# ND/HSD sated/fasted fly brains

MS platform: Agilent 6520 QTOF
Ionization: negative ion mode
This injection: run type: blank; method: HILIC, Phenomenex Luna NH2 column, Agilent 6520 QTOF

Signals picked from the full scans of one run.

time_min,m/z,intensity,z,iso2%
27.28,193.057,8.0e2,-,-
27.28,215.912,6.1e2,-,-
27.28,304.172,5.3e2,-,-
27.30,233.040,1.1e3,-,-
27.30,444.972,6.5e2,-,-
27.30,631.793,5.7e2,-,-
27.32,416.270,1.1e3,-,-
27.32,379.909,1.1e3,-,-
27.32,551.820,8.3e2,-,-
27.32,332.906,7.9e2,-,-
27.32,561.813,7.8e2,-,-
27.32,235.112,5.8e2,-,-
27.32,390.816,5.2e2,-,-
27.33,272.883,1.0e3,-,-
27.33,177.042,8.7e2,-,-
27.33,337.062,8.6e2,-,-
27.33,275.105,6.3e2,-,-
27.33,195.035,5.7e2,-,-
27.33,544.965,5.3e2,-,-
27.33,318.149,5.3e2,-,-
27.35,212.913,9.5e2,-,-
27.35,330.987,8.6e2,-,-
27.35,317.892,8.3e2,-,-
27.35,551.812,6.6e2,-,-
27.35,235.920,6.5e2,-,-
27.37,330.912,1.3e3,-,-
27.37,494.960,6.7e2,-,-
27.37,282.253,5.4e2,-,-
27.38,435.081,1.2e3,-,-
27.38,416.268,1.1e3,-,-
27.38,253.021,1.0e3,-,-
27.38,459.829,8.2e2,-,-
27.38,380.969,7.9e2,-,-
27.38,461.304,6.4e2,-,-
27.38,597.824,6.1e2,-,-
27.38,983.993,5.4e2,-,-
27.40,192.070,6.4e2,-,-
27.40,562.842,5.6e2,-,-
27.40,271.879,5.2e2,-,-
27.42,521.849,5.3e2,-,-
27.43,439.112,9.3e2,-,-
27.43,430.968,5.9e2,-,-
27.43,698.760,5.4e2,-,-
27.45,550.769,1.1e3,-,-
27.45,256.237,1.1e3,-,-
27.45,276.931,1.0e3,-,-
27.45,236.180,9.1e2,-,-
27.45,227.201,8.3e2,-,-
27.45,293.178,7.9e2,-,-
27.45,382.901,6.3e2,-,-
27.47,734.772,1.1e3,-,-
27.47,366.887,8.6e2,-,-
27.47,492.803,6.8e2,-,-
27.47,593.777,6.3e2,-,-
27.47,1031.975,5.3e2,-,-
27.47,200.003,5.2e2,-,-
27.48,212.917,1.1e3,-,-
27.48,673.764,5.4e2,-,-
27.50,314.902,1.2e3,-,-
27.50,285.098,1.1e3,-,-
27.50,227.203,1.1e3,-,-
27.50,313.907,7.9e2,-,-
27.50,247.052,5.2e2,-,-
27.52,205.162,6.4e2,-,-
27.52,198.903,5.2e2,-,-
27.53,537.806,1.1e3,-,-
27.53,655.783,1.0e3,-,-
27.55,266.152,1.2e3,-,-
27.55,434.970,8.8e2,-,-
27.55,249.163,5.7e2,-,-
27.55,648.809,5.4e2,-,-
27.57,330.981,7.2e2,-,-
27.57,275.107,5.4e2,-,-
27.58,291.086,1.2e3,-,-
27.58,276.929,9.8e2,-,-
27.58,551.806,6.4e2,-,-
27.58,674.773,5.5e2,-,-
27.60,630.794,1.0e3,-,-
27.60,332.896,6.2e2,-,-
27.60,193.056,5.6e2,-,-
27.62,235.923,8.1e2,-,-
27.62,556.807,5.2e2,-,-
27.63,198.953,7.9e2,-,-
27.63,708.776,7.7e2,-,-
27.63,275.878,7.6e2,-,-
27.63,345.010,6.9e2,-,-
27.63,864.738,5.4e2,-,-
27.65,581.815,6.7e2,-,-
27.65,623.825,6.1e2,-,-
27.65,247.047,5.4e2,-,-
27.67,494.953,6.5e2,-,-
27.67,432.829,6.3e2,-,-
27.67,597.806,5.5e2,-,-
27.68,551.817,1.0e3,-,-
27.68,116.997,7.8e2,-,-
27.68,195.033,6.4e2,-,-
27.70,1030.013,9.6e2,-,-
27.70,227.200,5.8e2,-,-
27.70,807.989,5.6e2,-,-
27.70,417.877,5.4e2,-,-
